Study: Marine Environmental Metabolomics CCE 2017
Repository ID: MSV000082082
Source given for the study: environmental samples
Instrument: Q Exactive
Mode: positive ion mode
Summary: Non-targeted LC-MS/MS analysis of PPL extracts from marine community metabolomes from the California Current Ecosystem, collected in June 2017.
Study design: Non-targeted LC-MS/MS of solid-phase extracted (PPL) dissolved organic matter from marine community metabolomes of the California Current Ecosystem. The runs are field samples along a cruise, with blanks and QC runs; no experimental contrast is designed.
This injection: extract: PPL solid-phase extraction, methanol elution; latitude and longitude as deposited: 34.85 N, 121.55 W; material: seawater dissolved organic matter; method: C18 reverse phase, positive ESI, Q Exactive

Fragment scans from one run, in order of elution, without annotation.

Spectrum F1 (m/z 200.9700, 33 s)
peak_mz	84.9599	116.9884	134.9990	153.0097	162.9940	172.9782	190.9889	200.9731
rel. int.	8	2	22	13	23	6	100	17

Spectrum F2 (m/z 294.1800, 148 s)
peak_mz	83.0605	84.0445	86.0966	88.0759	97.0762	115.0866	120.0808	166.0867	180.1020	231.1138	260.1281	276.1325	277.1190	277.1547
rel. int.	4	4	3	4	3	100	45	6	47	4	4	9	5	21

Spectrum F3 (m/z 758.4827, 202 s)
peak_mz	161.0962	193.1218	202.1234	203.1064	220.1335	248.1280	266.1384	294.1333	312.1437	313.1481	314.1494
rel. int.	5	5	2	2	4	6	31	3	100	10	3

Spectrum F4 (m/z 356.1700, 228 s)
peak_mz	80.0496	126.0548	173.0964	218.1173	246.1120	278.1387	296.1455	306.0966	306.1336	320.1155	338.1237	338.1602	339.1436	356.1744
rel. int.	24	47	21	24	24	47	18	19	19	18	36	71	18	100

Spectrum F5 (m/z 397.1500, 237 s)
peak_mz	227.1066	241.1214	245.1174	269.1171	273.1122	287.1276	301.1075	315.1225	319.1221	333.0962	333.1340	361.1294	379.1427	397.1551
rel. int.	41	41	38	46	42	47	40	59	38	51	75	74	98	100

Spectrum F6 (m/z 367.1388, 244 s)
peak_mz	201.0904	215.1069	229.1218	243.1004	257.1172	261.1115	285.1123	289.1095	303.1227	321.1355	331.1183	335.1225	349.1330	367.1423
rel. int.	31	29	26	30	43	31	29	29	49	34	43	57	62	100

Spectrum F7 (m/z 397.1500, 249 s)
peak_mz	185.0963	213.0910	215.1074	241.1217	273.1126	287.1278	315.1226	319.1197	333.1339	343.1181	361.1290	365.1307	379.1421	397.1522
rel. int.	34	41	35	41	48	49	62	48	77	38	59	40	86	100

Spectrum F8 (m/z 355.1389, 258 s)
peak_mz	187.1118	189.0909	203.1064	217.1219	227.1066	231.1016	245.1170	273.1122	277.1092	291.1226	309.1359	319.1179	337.1306	355.1422
rel. int.	52	54	74	60	52	93	81	84	49	100	51	89	96	83

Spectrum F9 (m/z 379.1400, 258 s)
peak_mz	213.0912	227.1074	255.1001	269.1176	287.1291	297.1114	315.1231	319.1228	333.1354	347.1236	347.1562	361.1284	361.1754	379.1420
rel. int.	23	23	26	30	24	27	38	22	35	27	22	44	31	100

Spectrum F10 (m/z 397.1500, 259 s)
peak_mz	215.1062	245.1167	255.1013	269.1174	273.1130	287.1280	301.1072	315.1227	319.1196	333.1339	351.1459	361.1284	379.1401	397.1463
rel. int.	43	46	42	45	46	64	55	64	49	86	49	82	100	89

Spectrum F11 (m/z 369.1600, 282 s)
peak_mz	173.0962	203.1069	213.0909	231.1008	245.1169	259.1332	273.1118	287.1273	291.1223	305.1384	333.1336	337.1370	351.1453	369.1552
rel. int.	50	57	51	56	66	72	59	83	53	100	87	60	86	72

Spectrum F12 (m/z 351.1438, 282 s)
peak_mz	157.1012	185.0957	199.1117	227.1071	241.1219	245.1145	259.1336	269.1175	287.1300	305.1396	315.1226	319.1278	333.1360	351.1474
rel. int.	27	26	26	29	35	29	31	27	56	44	30	33	59	100

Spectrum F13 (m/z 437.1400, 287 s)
peak_mz	184.0736	281.1171	285.1116	295.1328	327.1229	355.1554	359.1523	373.1240	373.1717	391.1403	405.1653	419.1340	419.1851	437.1344
rel. int.	26	22	26	24	26	26	24	29	31	24	33	33	33	100

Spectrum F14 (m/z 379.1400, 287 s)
peak_mz	157.1011	227.1063	241.1213	269.1173	287.1292	301.1083	315.1235	315.1593	333.1347	343.1535	347.1594	361.1307	361.1711	379.1401
rel. int.	24	28	23	22	28	24	38	23	32	26	22	46	36	100

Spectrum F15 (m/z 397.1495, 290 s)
peak_mz	217.0873	231.1018	245.1170	255.1019	273.1120	287.1273	301.1069	315.1223	315.1584	319.1188	333.1342	361.1253	379.1358	397.1466
rel. int.	36	44	38	36	38	45	38	46	37	44	68	47	69	100

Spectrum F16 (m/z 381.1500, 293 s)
peak_mz	215.1069	229.1223	243.1379	257.1166	271.1334	275.1281	285.1122	299.1280	303.1241	317.1390	335.1505	345.1341	349.1373	363.1460
rel. int.	55	46	46	57	55	50	52	64	66	87	59	83	70	100

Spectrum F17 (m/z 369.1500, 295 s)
peak_mz	159.1171	171.1167	185.0962	217.1222	231.1019	245.1166	259.1333	273.1124	287.1279	291.1234	305.1387	333.1333	351.1456	369.1508
rel. int.	48	49	48	58	67	76	72	63	90	64	98	70	92	100

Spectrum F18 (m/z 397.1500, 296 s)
peak_mz	138.0551	215.1067	227.1071	231.1014	245.1165	273.1122	287.1283	301.1067	305.1385	315.1228	319.1185	333.1333	361.1263	379.1361
rel. int.	100	51	53	52	55	83	51	67	49	50	58	99	79	73

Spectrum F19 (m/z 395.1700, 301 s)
peak_mz	243.1016	243.1379	271.1310	285.1483	299.1274	313.1441	317.1399	331.1181	331.1543	349.1269	359.1504	377.1245	377.1670	395.1732
rel. int.	40	40	45	43	46	49	41	45	72	45	49	43	62	100

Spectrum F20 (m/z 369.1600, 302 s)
peak_mz	199.1120	203.1069	213.0915	217.1232	227.1077	231.1021	245.1171	259.1331	273.1120	287.1273	291.1228	305.1383	333.1324	351.1452
rel. int.	43	54	42	57	50	53	45	60	64	73	57	100	66	75

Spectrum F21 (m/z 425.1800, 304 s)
peak_mz	227.1067	273.1123	287.1279	301.1071	301.1439	315.1237	329.1389	333.1344	343.1555	361.1252	389.1640	407.1345	407.1822	425.1862
rel. int.	15	16	22	21	17	19	18	16	26	17	20	19	22	100

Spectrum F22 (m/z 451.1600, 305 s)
peak_mz	135.0809	267.1388	327.1232	341.1389	345.1336	355.1194	369.1339	373.1319	387.1432	387.1827	405.1555	419.1384	433.1440	451.1566
rel. int.	16	18	17	22	16	16	17	19	17	20	18	17	25	100

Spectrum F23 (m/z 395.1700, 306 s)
peak_mz	271.1332	285.1480	299.1277	313.1436	317.1024	317.1390	331.1191	331.1549	349.1283	359.1502	363.1533	377.1169	377.1627	395.1737
rel. int.	49	34	40	50	33	39	36	54	38	50	35	36	67	100

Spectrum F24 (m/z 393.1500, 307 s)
peak_mz	213.0912	227.1063	241.1226	255.1377	269.1174	283.1330	301.1443	315.1235	329.1388	347.1498	357.1371	361.1366	375.1461	393.1555
rel. int.	16	18	17	21	20	19	17	21	36	24	23	20	36	100

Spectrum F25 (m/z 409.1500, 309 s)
peak_mz	215.1073	285.1161	299.1281	313.1071	317.1402	327.1231	331.1194	345.1348	363.1429	373.1231	373.1662	377.1294	391.1345	409.1461
rel. int.	24	25	37	27	26	27	33	39	33	34	24	27	41	100

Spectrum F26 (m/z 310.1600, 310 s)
peak_mz	190.1227	218.1178	220.1335	233.0710	236.1283	246.1126	250.1069	264.1230	265.0972	267.1130	278.1008	278.1385	292.1181	293.0917
rel. int.	24	43	4	7	15	100	4	12	7	5	5	73	10	6

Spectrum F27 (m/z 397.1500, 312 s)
peak_mz	173.0961	187.1119	231.1021	241.1232	273.1124	291.1234	301.1074	315.1227	319.1180	333.1344	361.1253	365.1256	379.1354	397.1451
rel. int.	41	48	41	43	60	43	55	63	55	56	55	40	75	100

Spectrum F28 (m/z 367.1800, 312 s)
peak_mz	215.1067	229.1227	261.1113	285.1481	289.1078	303.1231	303.1591	321.1335	331.1169	331.1541	335.1163	349.1287	349.1659	367.1779
rel. int.	64	64	63	64	64	84	88	75	68	71	64	79	100	72

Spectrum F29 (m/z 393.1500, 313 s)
peak_mz	199.1128	241.1225	269.1176	283.1335	287.1285	301.1441	315.1234	329.1392	347.1507	357.1334	361.1364	375.1456	375.1912	393.1559
rel. int.	15	19	20	20	20	17	23	30	23	20	20	33	15	100

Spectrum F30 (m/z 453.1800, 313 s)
peak_mz	109.0651	227.1072	283.1318	315.1219	325.1430	329.1390	371.1484	375.1469	389.1615	407.1723	417.1518	435.1691	447.3484	453.1816
rel. int.	37	37	34	37	40	35	42	41	38	36	45	43	35	100

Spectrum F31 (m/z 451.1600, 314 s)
peak_mz	173.0967	253.1233	285.1133	299.1292	327.1244	341.1386	373.1304	387.1439	415.1789	419.1807	433.1416	433.2042	447.3479	451.1553
rel. int.	19	20	15	20	18	18	14	20	19	17	25	20	15	100

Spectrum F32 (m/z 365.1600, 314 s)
peak_mz	157.1015	199.1117	213.1276	227.1069	241.1220	259.1321	283.1330	287.1285	301.1433	319.1558	329.1388	333.1413	347.1512	365.1622
rel. int.	33	39	34	34	47	35	39	39	73	42	43	36	71	100

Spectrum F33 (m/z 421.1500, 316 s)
peak_mz	86.0967	227.1074	269.1177	297.1487	311.1283	329.1393	339.1602	343.1540	357.1349	357.1720	385.1723	403.1389	403.1860	421.1488
rel. int.	32	15	17	15	16	18	14	18	14	16	17	19	27	100

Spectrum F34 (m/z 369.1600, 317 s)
peak_mz	173.0964	203.1066	217.0861	217.1221	227.1069	231.1017	245.1170	273.1122	287.1281	291.1230	305.1383	319.1188	333.1337	351.1456
rel. int.	53	51	56	58	53	68	82	68	73	72	83	54	85	100

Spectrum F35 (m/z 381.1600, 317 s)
peak_mz	215.1069	229.1225	257.1170	271.1331	275.1282	285.1120	299.1280	303.1232	317.1388	335.1508	345.1332	349.1374	363.1455	381.1557
rel. int.	47	54	43	44	45	41	51	51	75	38	54	63	77	100

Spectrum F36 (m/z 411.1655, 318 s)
peak_mz	227.1076	241.1225	255.1017	269.1175	273.1125	287.1277	315.1227	329.1389	333.1345	347.1506	365.1606	375.1411	393.1544	411.1677
rel. int.	53	45	45	51	53	65	59	48	59	69	44	49	62	100

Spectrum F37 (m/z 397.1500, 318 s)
peak_mz	227.1080	231.1022	245.1170	273.1122	287.1275	291.1226	301.1069	319.1180	333.1377	333.1702	361.1269	361.1666	379.1351	397.1456
rel. int.	28	28	28	43	32	26	34	28	33	29	26	32	32	100

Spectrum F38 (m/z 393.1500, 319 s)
peak_mz	157.1015	199.1121	227.1068	241.1227	269.1171	283.1328	287.1280	301.1440	311.1283	315.1233	329.1389	347.1481	375.1428	393.1547
rel. int.	20	20	26	21	26	28	23	25	21	31	38	37	39	100

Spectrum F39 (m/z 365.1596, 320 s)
peak_mz	171.1173	199.1122	227.1065	241.1219	255.1383	259.1334	283.1335	287.1293	301.1437	319.1551	329.1383	333.1408	347.1508	365.1619
rel. int.	34	31	29	44	29	37	32	38	54	36	40	28	67	100

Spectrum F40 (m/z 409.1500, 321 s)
peak_mz	215.1066	257.1167	271.1320	285.1474	299.1268	313.1065	331.1205	331.1541	345.1332	363.1408	373.1656	377.1243	391.1339	409.1466
rel. int.	20	25	19	19	20	21	18	18	22	18	21	22	25	100

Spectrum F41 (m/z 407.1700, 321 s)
peak_mz	241.1221	255.1384	269.1175	283.1331	297.1483	301.1433	315.1592	325.1433	329.1393	343.1553	361.1663	371.1494	389.1619	407.1730
rel. int.	26	27	29	32	27	31	25	27	24	48	32	44	50	100

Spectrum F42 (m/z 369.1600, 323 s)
peak_mz	203.1073	217.0869	217.1222	231.1019	245.1173	259.1333	273.1123	287.1279	291.1225	305.1384	319.1170	333.1331	337.1269	351.1429
rel. int.	54	58	64	74	81	65	86	63	80	100	72	72	57	73

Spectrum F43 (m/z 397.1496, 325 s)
peak_mz	213.0919	215.1069	227.1068	231.1024	259.0959	273.1119	287.1283	301.1073	301.1432	319.1176	333.1342	361.1671	379.1315	397.1458
rel. int.	39	40	39	39	47	51	48	50	43	53	54	39	39	100

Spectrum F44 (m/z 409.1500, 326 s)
peak_mz	183.1167	243.1020	285.1124	299.1277	303.1228	317.1395	327.1599	331.1181	345.1338	349.1295	363.1418	373.1681	391.1322	409.1454
rel. int.	22	23	30	27	23	25	23	28	32	23	21	26	30	100

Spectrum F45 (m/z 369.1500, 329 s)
peak_mz	161.0961	185.0966	203.1064	231.1011	245.1170	259.0973	273.1120	287.1273	291.1224	305.1378	319.1178	333.1335	351.1426	369.1474
rel. int.	50	57	66	66	90	50	81	68	76	89	58	84	100	74

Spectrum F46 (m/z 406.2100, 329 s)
peak_mz	79.0532	91.0529	93.0685	113.0138	119.0840	127.0293	136.1123	188.1434	216.1386	232.1336	234.1488	306.1248	388.2049	406.2157
rel. int.	3	10	4	5	13	4	5	5	8	3	4	3	81	100

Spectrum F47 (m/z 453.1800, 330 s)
peak_mz	227.1071	269.1173	297.1113	311.1275	329.1400	357.1319	371.1499	375.1451	389.1639	417.1515	421.1548	435.1652	447.3471	453.1808
rel. int.	35	32	33	28	34	47	33	32	49	42	35	37	31	100

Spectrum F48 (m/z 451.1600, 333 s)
peak_mz	147.0802	281.1173	313.1072	327.1230	341.1386	345.1328	373.1283	373.1680	415.1765	419.1320	433.1414	433.1951	447.3468	451.1546
rel. int.	15	15	17	19	16	16	17	14	15	18	21	14	17	100

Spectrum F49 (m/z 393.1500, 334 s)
peak_mz	183.1170	227.1068	241.1228	269.1176	287.1279	297.1123	301.1436	315.1231	329.1389	347.1497	357.1312	361.1342	375.1418	393.1551
rel. int.	18	17	19	25	25	17	17	25	29	22	18	16	39	100

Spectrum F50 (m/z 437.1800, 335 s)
peak_mz	109.0648	184.0743	241.1235	253.1227	327.1241	327.1601	341.1396	355.1565	359.1510	373.1681	387.1474	401.1582	405.1667	419.1752
rel. int.	66	76	66	75	67	64	100	88	69	94	63	84	76	98

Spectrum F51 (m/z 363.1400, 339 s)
peak_mz	171.1167	229.1219	257.1170	271.1336	285.1136	299.1274	299.1640	303.1235	317.1387	317.1753	327.1599	345.1336	345.1702	363.1448
rel. int.	26	31	35	32	30	42	42	28	49	27	30	45	46	100

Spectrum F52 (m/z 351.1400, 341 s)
peak_mz	171.1172	199.1119	203.1063	227.1065	241.1226	245.1165	259.1321	273.1121	287.1279	291.1241	305.1382	333.1338	333.1709	351.1444
rel. int.	32	35	29	31	32	37	40	34	52	36	49	51	34	100

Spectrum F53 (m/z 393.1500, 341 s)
peak_mz	241.1228	269.1175	287.1277	297.1114	301.1438	315.1228	329.1388	329.1753	333.1337	347.1497	357.1313	357.1725	375.1409	393.1544
rel. int.	21	19	22	19	23	29	27	21	18	23	20	21	31	100

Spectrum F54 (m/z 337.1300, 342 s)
peak_mz	171.1171	173.0966	189.0911	203.1069	231.1013	231.1378	245.1169	255.1367	259.1323	273.1483	291.1590	301.1428	319.1539	337.1266
rel. int.	41	36	37	51	38	43	36	37	37	60	43	56	72	100

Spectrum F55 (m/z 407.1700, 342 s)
peak_mz	184.0731	227.1067	255.1388	269.1175	283.1325	301.1441	311.1272	315.1597	325.1433	329.1393	343.1546	371.1469	389.1581	407.1705
rel. int.	20	22	20	24	33	21	21	21	30	28	31	25	40	100

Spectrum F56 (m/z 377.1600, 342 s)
peak_mz	225.1289	253.1231	257.1171	267.1375	271.1335	285.1484	299.1281	313.1429	317.1426	331.1540	341.1388	345.1409	359.1508	377.1631
rel. int.	15	21	18	16	21	17	23	37	15	32	17	19	31	100

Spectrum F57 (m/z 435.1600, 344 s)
peak_mz	107.0856	119.0858	189.0912	267.1386	297.1479	311.1280	325.1441	329.1391	357.1354	371.1465	389.1567	403.1425	417.1488	435.1656
rel. int.	11	12	11	11	11	13	12	13	12	17	15	12	19	100

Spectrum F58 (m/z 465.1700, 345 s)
peak_mz	123.0807	177.0911	253.1229	268.1627	309.1119	313.1425	341.1390	387.1455	401.1607	405.1582	419.1694	433.1540	447.2051	465.1751
rel. int.	16	17	20	27	16	24	22	19	19	17	18	20	22	100

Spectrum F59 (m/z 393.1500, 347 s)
peak_mz	227.1065	241.1219	255.1377	269.1173	283.1327	287.1278	297.1111	301.1443	315.1221	329.1386	347.1487	357.1718	375.1406	393.1537
rel. int.	21	25	18	25	21	22	19	19	25	29	20	20	40	100

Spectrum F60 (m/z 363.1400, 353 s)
peak_mz	197.1326	225.1273	257.1168	257.1530	271.1330	285.1487	299.1283	299.1640	317.1379	317.1747	327.1596	345.1013	345.1701	363.1430
rel. int.	25	19	24	21	21	25	26	28	29	24	24	38	38	100
